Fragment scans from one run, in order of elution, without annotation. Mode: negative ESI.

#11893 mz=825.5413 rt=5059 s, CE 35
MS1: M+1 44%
# VERY STRONG
766.4453
# WEAK
278.2353 / 279.1750 / 790.5056

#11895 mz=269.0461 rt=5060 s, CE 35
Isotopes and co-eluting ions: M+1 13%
# VERY STRONG
225.0471
# STRONG
149.0551 / 201.0237 / 226.9536
# MEDIUM
151.0827 / 169.0127 / 181.1599 / 197.1178 / 213.0950 / 223.0767 / 226.2216 / 251.1772
# WEAK
152.1617 / 158.9555 / 182.9135 / 196.2106 / 204.8815 / 206.0645 / 223.9936 / 241.1271 / 252.8648 / 254.0937

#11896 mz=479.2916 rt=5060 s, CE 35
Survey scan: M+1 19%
# VERY STRONG
281.2674
# WEAK
215.1264 / 461.1438 / 463.4526

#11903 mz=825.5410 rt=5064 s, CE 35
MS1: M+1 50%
# VERY STRONG
766.3163
# WEAK
277.2706 / 278.8006 / 741.3818 / 795.4377

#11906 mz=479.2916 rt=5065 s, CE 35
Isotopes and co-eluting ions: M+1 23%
# VERY STRONG
281.2670
# WEAK
215.2055 / 461.2169 / 463.4204

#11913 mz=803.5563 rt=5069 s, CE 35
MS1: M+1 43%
# VERY STRONG
743.5409
# WEAK
429.4717 / 715.5225 / 757.4140 / 767.7043 / 785.1682

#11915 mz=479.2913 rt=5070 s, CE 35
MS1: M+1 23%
# VERY STRONG
281.2747
# WEAK
215.0890 / 463.3916

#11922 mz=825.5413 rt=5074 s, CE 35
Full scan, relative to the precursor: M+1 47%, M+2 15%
# VERY STRONG
765.5325
# MEDIUM
764.8517
# WEAK
279.2232 / 779.6496 / 806.0905

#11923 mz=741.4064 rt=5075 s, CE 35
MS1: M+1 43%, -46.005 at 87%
# VERY STRONG
505.3420 / 695.3400
# STRONG
511.2087 / 625.5873 / 651.7102 / 676.9372 / 697.9173
# MEDIUM
301.2921 / 307.1466 / 371.8784 / 396.1333 / 431.3018 / 469.4848 / 483.3098 / 498.5361 / 506.2009 / 605.0123 / 613.5959 / 637.0311 / 657.0816 / 661.6292 / 679.2649

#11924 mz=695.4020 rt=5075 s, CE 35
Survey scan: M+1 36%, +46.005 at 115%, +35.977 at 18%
# VERY STRONG
631.0545
# STRONG
441.3867 / 501.3338 / 677.4744
# MEDIUM
209.1848 / 249.2078 / 253.1725 / 415.1927 / 445.1737 / 463.4355 / 537.3087 / 676.7779
# WEAK
227.1802 / 279.2425 / 433.2139 / 459.2597 / 462.6863 / 551.0504 / 605.7192 / 619.3610 / 635.1667 / 649.8481

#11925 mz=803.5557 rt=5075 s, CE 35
# VERY STRONG
743.4260
# WEAK
255.2265 / 279.2899 / 506.5669 / 747.2360 / 757.0759 / 767.2355

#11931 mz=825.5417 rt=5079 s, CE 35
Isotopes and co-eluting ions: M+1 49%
# VERY STRONG
765.3818

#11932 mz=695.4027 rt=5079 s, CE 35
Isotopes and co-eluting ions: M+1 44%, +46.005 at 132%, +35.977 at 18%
# VERY STRONG
631.0684 / 677.2791
# STRONG
209.1320 / 249.2578 / 441.3266 / 501.1332
# MEDIUM
415.3448 / 431.3416 / 439.2253 / 459.3480 / 463.3447 / 537.3354 / 635.9064 / 650.9474 / 676.3415
# WEAK
445.0058 / 477.4119 / 485.2957 / 509.4109 / 607.1048 / 649.3916 / 675.0504

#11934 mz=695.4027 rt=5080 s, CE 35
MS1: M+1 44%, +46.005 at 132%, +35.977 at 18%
# VERY STRONG
279.3094 / 442.3772 / 502.2598 / 677.3467 / 678.3769
# STRONG
227.1056 / 249.1845 / 415.2955 / 431.3684 / 441.4065 / 445.3944 / 446.1408 / 463.2441 / 537.2034 / 632.1524 / 647.9036
# MEDIUM
245.0919 / 433.3275 / 459.3624 / 538.4651 / 539.4322 / 631.4793

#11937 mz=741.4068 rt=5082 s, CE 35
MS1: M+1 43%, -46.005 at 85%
# VERY STRONG
505.2801 / 695.0321
# STRONG
267.2128 / 277.3006 / 278.8119 / 281.1003 / 596.7298 / 657.1225 / 697.1750
# MEDIUM
309.3073 / 357.1454 / 500.9361 / 521.5563 / 528.5829 / 666.9725 / 671.9428 / 681.6664 / 687.4739 / 692.3401 / 703.0321 / 705.4462 / 723.1340

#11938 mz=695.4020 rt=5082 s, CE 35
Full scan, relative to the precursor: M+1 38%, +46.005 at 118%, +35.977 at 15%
# VERY STRONG
630.8913 / 677.2799
# STRONG
501.2297
# MEDIUM
209.0640 / 249.2604 / 279.3059 / 415.3644 / 441.3931 / 445.1418 / 459.3677 / 463.1556 / 537.3589 / 648.9139 / 676.4994
# WEAK
224.9376 / 317.2263 / 433.3868 / 439.2349 / 551.3682 / 591.8848 / 649.7806 / 651.1510

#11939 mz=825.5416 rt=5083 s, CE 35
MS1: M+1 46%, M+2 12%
# VERY STRONG
765.4868
# MEDIUM
764.8834
# WEAK
779.4578

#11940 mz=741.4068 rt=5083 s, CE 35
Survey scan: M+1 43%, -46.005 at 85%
# VERY STRONG
412.3601 / 505.2059 / 678.4005 / 696.2587
# STRONG
280.7198 / 507.5107 / 657.8770 / 682.4510 / 697.5644 / 698.3153 / 715.3290
# MEDIUM
250.2776 / 459.5638 / 485.9984 / 506.4344 / 511.3787 / 680.8846 / 695.2913 / 704.1660 / 706.1436 / 723.3559 / 726.8765

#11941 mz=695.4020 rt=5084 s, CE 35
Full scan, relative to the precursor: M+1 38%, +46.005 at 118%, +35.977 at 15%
# VERY STRONG
415.4056 / 631.8725 / 678.4088
# STRONG
441.3417 / 442.5432 / 459.4428 / 463.0853 / 502.3696 / 537.3244 / 677.3164
# MEDIUM
209.0395 / 210.2585 / 229.1241 / 279.2465 / 445.4008 / 446.2905 / 461.6705 / 464.3816 / 538.2130 / 553.1911 / 633.7645 / 650.4313

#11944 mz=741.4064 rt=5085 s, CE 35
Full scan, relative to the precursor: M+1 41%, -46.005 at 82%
# VERY STRONG
505.3846 / 695.7305
# STRONG
279.2837 / 483.4133 / 697.0502
# MEDIUM
280.2885 / 303.9043 / 312.0428 / 412.1121 / 412.7516 / 488.7372 / 495.3777 / 504.4526 / 523.3705 / 528.3557 / 557.6166 / 617.6508 / 656.2621 / 674.5077 / 678.3248 / 681.2961 / 723.3633

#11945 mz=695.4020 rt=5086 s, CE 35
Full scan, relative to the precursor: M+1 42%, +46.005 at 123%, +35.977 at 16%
# VERY STRONG
415.3101 / 441.4304 / 632.0666 / 678.2462
# STRONG
442.2828 / 463.2815 / 464.2103 / 538.4821 / 677.2960
# MEDIUM
209.1777 / 227.0732 / 249.3020 / 252.9315 / 416.2976 / 433.1866 / 438.8474 / 445.0551 / 446.3998 / 502.2291 / 627.8815 / 661.0004 / 678.9498

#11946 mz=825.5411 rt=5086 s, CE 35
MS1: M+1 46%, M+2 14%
# VERY STRONG
766.3901
# MEDIUM
765.3835
# WEAK
278.2417 / 780.5617 / 790.5189 / 795.5380 / 808.6909

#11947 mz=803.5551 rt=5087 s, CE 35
# VERY STRONG
743.5358
# MEDIUM
742.9092
# WEAK
756.8782 / 757.5950

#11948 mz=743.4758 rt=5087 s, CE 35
# VERY STRONG
507.3025
# STRONG
279.2213
# MEDIUM
277.2760 / 483.3655
# WEAK
253.2068 / 282.0628 / 391.1866 / 412.4616 / 413.2905 / 414.9680 / 415.6537 / 487.2629 / 489.3713 / 505.5549 / 659.4725 / 675.0273 / 698.5338

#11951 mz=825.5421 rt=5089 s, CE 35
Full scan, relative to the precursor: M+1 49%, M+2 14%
# VERY STRONG
766.3869
# MEDIUM
765.6251
# WEAK
449.7909 / 767.0654 / 780.5252 / 788.3615 / 790.3678 / 808.6326

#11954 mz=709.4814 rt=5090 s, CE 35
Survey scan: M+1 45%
# VERY STRONG
279.2630
# MEDIUM
447.2451
# WEAK
281.3398 / 448.3563 / 458.6588 / 666.5240 / 691.5115 / 692.3231

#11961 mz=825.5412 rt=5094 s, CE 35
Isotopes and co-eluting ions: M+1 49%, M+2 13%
# VERY STRONG
766.5760
# STRONG
765.8860
# WEAK
277.3238 / 494.4733 / 505.9857 / 780.4276 / 782.4353 / 790.5093 / 795.3294

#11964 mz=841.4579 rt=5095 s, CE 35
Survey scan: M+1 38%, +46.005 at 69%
# VERY STRONG
397.2963 / 591.1879 / 609.2996
# STRONG
379.1459 / 629.1705 / 823.4467
# MEDIUM
249.2740 / 287.1072 / 295.2495 / 305.2649 / 415.0441 / 454.0782 / 611.0859 / 647.3677 / 739.4652 / 754.9498 / 781.4760 / 797.0777 / 798.0219 / 802.6877 / 807.7262 / 809.4687

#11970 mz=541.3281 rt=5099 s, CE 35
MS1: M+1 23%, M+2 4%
# VERY STRONG
481.3571
# MEDIUM
523.2535
# WEAK
255.2142 / 490.6871 / 495.4109

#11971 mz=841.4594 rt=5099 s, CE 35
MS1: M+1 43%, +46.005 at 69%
# VERY STRONG
379.3210 / 397.1897 / 591.2149
# STRONG
415.2079 / 609.4702 / 647.2197 / 671.2426
# MEDIUM
317.0703 / 320.8528 / 467.4255 / 480.7602 / 517.2785 / 625.3234 / 629.2382 / 730.9491 / 745.2982 / 757.2363 / 795.2830 / 797.0740 / 807.6475 / 813.4786 / 831.0074

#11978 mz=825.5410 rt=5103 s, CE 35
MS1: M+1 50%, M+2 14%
# VERY STRONG
765.3847
# WEAK
766.1454

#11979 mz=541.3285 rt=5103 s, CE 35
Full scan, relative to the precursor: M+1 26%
# VERY STRONG
481.2745
# MEDIUM
523.4550
# WEAK
255.2043 / 495.3270 / 522.2992

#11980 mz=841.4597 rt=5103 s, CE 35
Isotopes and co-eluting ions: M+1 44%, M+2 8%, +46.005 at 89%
# VERY STRONG
397.1472 / 591.2127
# STRONG
379.2246 / 609.2631 / 629.0624 / 647.1850
# MEDIUM
248.9706 / 563.2210 / 691.4858 / 743.3370 / 807.5060 / 809.0938 / 823.4806
# WEAK
287.2937 / 447.4557 / 533.2728 / 641.8995 / 651.1644 / 737.0960 / 779.0092 / 781.4531 / 819.3316

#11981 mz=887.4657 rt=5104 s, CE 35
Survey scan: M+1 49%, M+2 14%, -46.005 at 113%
# VERY STRONG
851.6087
# STRONG
511.0345 / 543.0671 / 607.4623 / 693.4538 / 809.3001 / 841.6556 / 858.9518 / 866.8604 / 868.5825
# MEDIUM
362.1884 / 605.3072 / 627.1780 / 663.6094 / 767.5342 / 803.6828 / 811.4434 / 881.6800

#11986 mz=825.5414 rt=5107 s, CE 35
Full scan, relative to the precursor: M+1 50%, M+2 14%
# VERY STRONG
765.5118
# MEDIUM
764.8529
# WEAK
279.1967 / 807.6191

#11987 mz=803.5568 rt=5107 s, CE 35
# VERY STRONG
743.4852
# WEAK
723.4643 / 725.2625

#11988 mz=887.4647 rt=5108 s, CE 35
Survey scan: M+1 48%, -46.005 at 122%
# VERY STRONG
780.2633 / 799.3459 / 800.1295 / 805.3980 / 843.3106
# STRONG
370.1929 / 461.4901 / 820.1116 / 829.3895 / 841.4329 / 869.2949
# MEDIUM
370.8684 / 851.5394

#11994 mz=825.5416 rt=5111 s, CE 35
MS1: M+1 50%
# VERY STRONG
765.3821
# WEAK
277.2458 / 279.2221

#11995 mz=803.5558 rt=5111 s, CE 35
# VERY STRONG
743.5765
# STRONG
742.9615
# WEAK
715.0225 / 732.8510 / 757.4676 / 761.1791

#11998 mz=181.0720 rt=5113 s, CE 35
# VERY STRONG
163.1010
# STRONG
88.9363 / 100.9411 / 118.9001
# MEDIUM
59.0421 / 70.9985 / 85.0254 / 112.9512 / 131.0013 / 143.0996 / 148.9250 / 160.9970
# WEAK
72.9605 / 86.9824 / 96.9640 / 102.9342 / 115.0456 / 125.0557

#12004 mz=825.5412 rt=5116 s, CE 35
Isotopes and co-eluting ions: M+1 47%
# VERY STRONG
766.4670
# STRONG
765.8066
# WEAK
279.1629 / 280.2920 / 537.4811

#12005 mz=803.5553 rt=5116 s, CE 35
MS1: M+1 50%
# VERY STRONG
743.5406
# WEAK
470.9594 / 547.2485 / 711.6999 / 757.4622 / 759.2548 / 786.4973

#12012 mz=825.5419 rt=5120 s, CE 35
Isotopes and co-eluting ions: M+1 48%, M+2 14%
# VERY STRONG
766.4510
# MEDIUM
765.6497
# WEAK
808.2102

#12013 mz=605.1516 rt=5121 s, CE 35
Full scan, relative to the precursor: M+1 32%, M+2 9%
# VERY STRONG
269.0584 / 563.1450
# STRONG
473.1778 / 545.1456
# MEDIUM
311.1832
# WEAK
225.0984 / 270.1931 / 383.2835 / 443.0536 / 455.1516 / 569.1158 / 586.8303

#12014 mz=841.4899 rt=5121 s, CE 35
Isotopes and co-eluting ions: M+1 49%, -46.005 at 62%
# VERY STRONG
397.0806 / 591.1716
# STRONG
609.2934 / 807.4158
# MEDIUM
277.2293 / 287.1216 / 379.0683 / 399.1616 / 415.3920 / 629.2270 / 646.8445 / 732.6199 / 756.9028 / 781.5394 / 790.0803 / 795.0646 / 797.1329 / 805.5584
# WEAK
461.5048 / 731.2633 / 779.6564 / 822.8659

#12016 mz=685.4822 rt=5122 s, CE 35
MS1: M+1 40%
# VERY STRONG
279.2357
# STRONG
255.2895 / 280.2767
# MEDIUM
423.3800 / 424.4059
# WEAK
436.4506 / 447.3822 / 448.2750 / 519.1138 / 629.4068 / 669.9404

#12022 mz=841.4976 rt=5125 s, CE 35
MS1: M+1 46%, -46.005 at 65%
# VERY STRONG
397.1986 / 591.1519
# STRONG
379.1938 / 609.3425 / 647.1168 / 779.2708 / 807.2991
# MEDIUM
295.2980 / 355.2743 / 415.1985 / 513.0145 / 515.3675 / 629.2520 / 711.1517 / 737.1494 / 774.6765 / 781.4583 / 797.4577 / 800.6252 / 819.3605 / 823.3784
# WEAK
697.3627

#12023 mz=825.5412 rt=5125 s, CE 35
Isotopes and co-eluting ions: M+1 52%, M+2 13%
# VERY STRONG
766.2666

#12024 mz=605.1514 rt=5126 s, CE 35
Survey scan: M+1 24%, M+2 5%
# VERY STRONG
269.0564 / 563.2070
# STRONG
473.1141 / 545.2495
# MEDIUM
443.1854
# WEAK
311.0676 / 431.5018 / 455.1638 / 474.8195 / 586.3967

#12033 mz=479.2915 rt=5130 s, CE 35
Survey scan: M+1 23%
# VERY STRONG
281.2594
# WEAK
196.9563 / 215.2007

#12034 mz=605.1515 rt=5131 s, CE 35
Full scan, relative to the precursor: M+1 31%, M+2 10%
# VERY STRONG
269.1532 / 563.1840
# STRONG
473.1229 / 545.1435
# MEDIUM
311.2800 / 443.2031
# WEAK
232.1438 / 270.1352 / 431.3553 / 455.1746 / 534.8719 / 569.0266 / 587.2736

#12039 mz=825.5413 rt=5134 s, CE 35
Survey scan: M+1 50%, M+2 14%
# VERY STRONG
765.4146
# WEAK
277.4216

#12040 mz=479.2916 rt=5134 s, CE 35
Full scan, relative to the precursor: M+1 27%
# VERY STRONG
281.2456
# WEAK
197.0879

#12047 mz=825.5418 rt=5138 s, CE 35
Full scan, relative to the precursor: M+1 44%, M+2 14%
# VERY STRONG
765.4196
# WEAK
279.2219

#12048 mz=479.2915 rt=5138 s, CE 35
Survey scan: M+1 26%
# VERY STRONG
281.2567
# WEAK
197.1354

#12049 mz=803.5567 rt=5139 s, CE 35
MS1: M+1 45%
# VERY STRONG
743.4766
# WEAK
255.3184 / 305.0483 / 391.2546 / 757.6967 / 759.4832

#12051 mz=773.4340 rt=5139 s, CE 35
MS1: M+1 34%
# VERY STRONG
729.0120 / 754.5561 / 755.2183
# STRONG
396.8640 / 443.1574 / 507.5483 / 512.9890 / 541.5783 / 550.2144 / 551.4302 / 552.4827 / 637.7435 / 639.4319 / 685.0445 / 730.3394 / 737.5176
# MEDIUM
537.1154 / 613.3141 / 655.2137 / 677.0623 / 695.1902 / 718.9893

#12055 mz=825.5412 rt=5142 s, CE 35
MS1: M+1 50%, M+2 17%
# VERY STRONG
765.3962
# WEAK
277.2585 / 779.5939

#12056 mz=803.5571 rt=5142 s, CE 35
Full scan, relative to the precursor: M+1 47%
# VERY STRONG
743.3550
# WEAK
279.1815 / 459.0369 / 553.5757 / 785.2228

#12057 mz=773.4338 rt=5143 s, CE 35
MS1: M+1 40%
# VERY STRONG
727.2390 / 729.0445 / 755.5733
# STRONG
443.3209 / 503.1095 / 510.5072 / 537.6204 / 611.5544 / 627.4650 / 643.0897 / 676.8776 / 681.3029 / 684.8709 / 688.9926 / 705.6503 / 719.7255 / 737.1364 / 754.5167
# MEDIUM
365.0358 / 419.3519 / 604.8628 / 691.5834

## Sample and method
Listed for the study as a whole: Petroselinum crispum, blank sample
Instrument: LTQ-FT (Thermo Fisher Scientific)
This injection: treatment: greenhouse grown, 15N labeled; organism: Petroselinum crispum; cultivar: Paramount; tissue: shoot
Data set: LC-MS analysis of parsley
Repository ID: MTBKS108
